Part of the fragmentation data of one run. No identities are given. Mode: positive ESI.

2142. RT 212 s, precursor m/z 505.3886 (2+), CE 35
10–30 %: m/z 312.534,358.916,389.589,413.363,428.630,445.658,465.950,608.311,702.194
30–70 %: m/z 173.455,221.137
> 70 %: m/z 133.085,173.464,177.111

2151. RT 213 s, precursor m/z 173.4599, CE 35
> 70 %: m/z 51.805,65.365,65.368,67.836,83.351,86.028,88.381,104.325,120.104,137.538,155.843

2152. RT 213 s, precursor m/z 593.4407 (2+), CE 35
30–70 %: m/z 139.540,147.344,147.373,180.834,201.922,267.287,339.426,742.821,758.296,1120.752
> 70 %: m/z 133.085,147.353,147.363,173.462

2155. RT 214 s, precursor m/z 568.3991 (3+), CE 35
10–30 %: m/z 177.111,283.789,353.776,406.732,533.994,551.406,551.451,635.004,757.487,980.159,1223.305,1266.741,1379.574
> 70 %: m/z 173.460

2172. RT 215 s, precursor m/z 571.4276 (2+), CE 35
10–30 %: m/z 159.302,177.111,196.337,199.124,218.377,221.137,290.096,341.342,359.420,365.325,761.285,868.967
30–70 %: m/z 133.085
> 70 %: m/z 173.458

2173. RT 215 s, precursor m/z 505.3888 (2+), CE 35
≤ 10 %: m/z 144.071
10–30 %: m/z 199.124,221.137,250.485,338.887,362.222,370.734,458.665,591.357,615.543,635.384
30–70 %: m/z 133.085,177.111
> 70 %: m/z 173.461

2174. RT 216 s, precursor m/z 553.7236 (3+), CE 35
10–30 %: m/z 177.112,253.192,254.384,345.618,371.100,497.974,534.522,632.679,645.669,754.145,1620.512
30–70 %: m/z 173.454,355.070
> 70 %: m/z 173.464

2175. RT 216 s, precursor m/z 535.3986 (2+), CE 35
10–30 %: m/z 177.112,248.127,404.054,406.749,463.185,473.914,527.384,557.170,609.857,737.428,791.836,810.440
30–70 %: m/z 133.085
> 70 %: m/z 173.462

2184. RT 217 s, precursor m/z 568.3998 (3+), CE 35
≤ 10 %: m/z 142.920,164.972,206.303,518.760,613.386
10–30 %: m/z 177.111,271.790,551.450,794.178,852.406,1473.839,1480.333,1497.252
> 70 %: m/z 173.461

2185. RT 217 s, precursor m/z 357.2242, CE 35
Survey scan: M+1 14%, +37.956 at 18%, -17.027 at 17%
10–30 %: m/z 139.870
30–70 %: m/z 70.065,110.088,258.919
> 70 %: m/z 296.294

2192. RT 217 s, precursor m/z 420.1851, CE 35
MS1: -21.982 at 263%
≤ 10 %: m/z 71.085,96.986,133.085,149.023,150.027,209.938,218.941,218.954,296.944
> 70 %: m/z 420.185

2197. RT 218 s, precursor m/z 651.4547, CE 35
10–30 %: m/z 85.101,124.981,141.926,266.029
30–70 %: m/z 87.044,133.085,177.907,330.375,592.415
> 70 %: m/z 89.059

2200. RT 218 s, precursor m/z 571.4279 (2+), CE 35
10–30 %: m/z 173.452,199.124,221.138,428.763,508.884,563.415,635.393,829.321,870.012,1002.269,1123.611
30–70 %: m/z 133.085,177.111
> 70 %: m/z 173.462

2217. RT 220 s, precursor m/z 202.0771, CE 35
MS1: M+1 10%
≤ 10 %: m/z 78.090,85.113,114.118,160.964,164.851,165.974
> 70 %: m/z 202.077

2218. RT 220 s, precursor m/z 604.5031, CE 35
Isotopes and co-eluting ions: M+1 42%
≤ 10 %: m/z 89.059,111.109,356.410,401.846,554.842,586.491,593.647
> 70 %: m/z 604.503

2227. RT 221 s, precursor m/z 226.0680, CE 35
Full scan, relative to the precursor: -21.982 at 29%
10–30 %: m/z 55.990,58.063,70.065,72.080,75.913,98.060,142.183,174.865
> 70 %: m/z 226.068

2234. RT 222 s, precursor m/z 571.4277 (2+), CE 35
10–30 %: m/z 117.090,149.614,177.112,221.137,242.557,291.570,406.004,410.156,471.589,493.929,804.485,1106.796
30–70 %: m/z 173.461
> 70 %: m/z 133.085

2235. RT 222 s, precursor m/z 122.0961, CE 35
≤ 10 %: m/z 77.038,81.045,82.052
10–30 %: m/z 79.054,95.049,103.054,122.096
> 70 %: m/z 105.069

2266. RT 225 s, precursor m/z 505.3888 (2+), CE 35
10–30 %: m/z 102.067,197.571,221.138,236.091,244.019,308.830,324.172,362.222,428.364,576.156,610.190
30–70 %: m/z 133.085,177.111
> 70 %: m/z 173.459

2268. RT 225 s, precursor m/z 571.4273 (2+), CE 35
10–30 %: m/z 147.349,147.358,147.367,147.376,155.702,160.874,212.789,221.137,497.336,804.566,1044.321
30–70 %: m/z 173.462,177.111
> 70 %: m/z 133.085

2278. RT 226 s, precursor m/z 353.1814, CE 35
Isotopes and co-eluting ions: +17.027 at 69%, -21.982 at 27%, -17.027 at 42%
30–70 %: m/z 62.902,126.055,138.883,185.169,197.128,282.144
> 70 %: m/z 98.060,225.123

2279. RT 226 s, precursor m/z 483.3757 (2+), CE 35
30–70 %: m/z 147.341,147.350,147.360,147.370,147.380,177.111,192.111,224.412,245.454,284.177,355.489,784.489
> 70 %: m/z 133.085,173.459

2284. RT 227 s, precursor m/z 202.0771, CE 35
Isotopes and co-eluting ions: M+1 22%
≤ 10 %: m/z 91.892,99.135,114.956,158.118,165.125
> 70 %: m/z 202.077

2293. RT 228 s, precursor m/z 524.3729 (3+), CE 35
10–30 %: m/z 133.085,162.618,173.452,243.157,266.260,299.120,431.513,507.295,560.595,777.877,955.212,1167.576
30–70 %: m/z 507.425
> 70 %: m/z 173.462

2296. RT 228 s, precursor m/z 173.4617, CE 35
30–70 %: m/z 59.440,60.195,92.510,129.756,137.488,139.327,147.142,147.333,147.342,147.382,173.464
> 70 %: m/z 147.352,147.362,147.372

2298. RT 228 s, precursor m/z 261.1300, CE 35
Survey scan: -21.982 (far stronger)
10–30 %: m/z 58.033,76.042,114.003,145.142,153.080
30–70 %: m/z 239.754
> 70 %: m/z 261.130

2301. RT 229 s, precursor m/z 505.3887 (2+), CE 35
10–30 %: m/z 136.075,147.340,147.349,147.358,147.368,147.377,173.465,221.137,547.328,613.825,630.434
30–70 %: m/z 173.458,177.111
> 70 %: m/z 133.085

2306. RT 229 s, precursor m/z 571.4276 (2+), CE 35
10–30 %: m/z 117.090,195.421,199.125,208.779,217.131,391.496,490.135,665.075,727.365,854.170,913.969
30–70 %: m/z 173.461,177.111
> 70 %: m/z 133.085

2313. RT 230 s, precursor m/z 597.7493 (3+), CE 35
30–70 %: m/z 147.335,147.342,147.370,187.338,291.162,690.520,819.989,828.514,1121.691,1517.646,1519.174
> 70 %: m/z 147.352,147.361,173.462

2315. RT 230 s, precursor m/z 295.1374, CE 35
30–70 %: m/z 61.017,160.132,293.239
> 70 %: m/z 295.138

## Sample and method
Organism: Homo sapiens
MS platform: Obitrap ID-X Tribrid
Method: HILIC, positive ESI, metabolomics
Material: tibial bone
Clinical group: deceased body donor
Time: 834 days post-mortem
Decomposition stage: Skeletonised
Study: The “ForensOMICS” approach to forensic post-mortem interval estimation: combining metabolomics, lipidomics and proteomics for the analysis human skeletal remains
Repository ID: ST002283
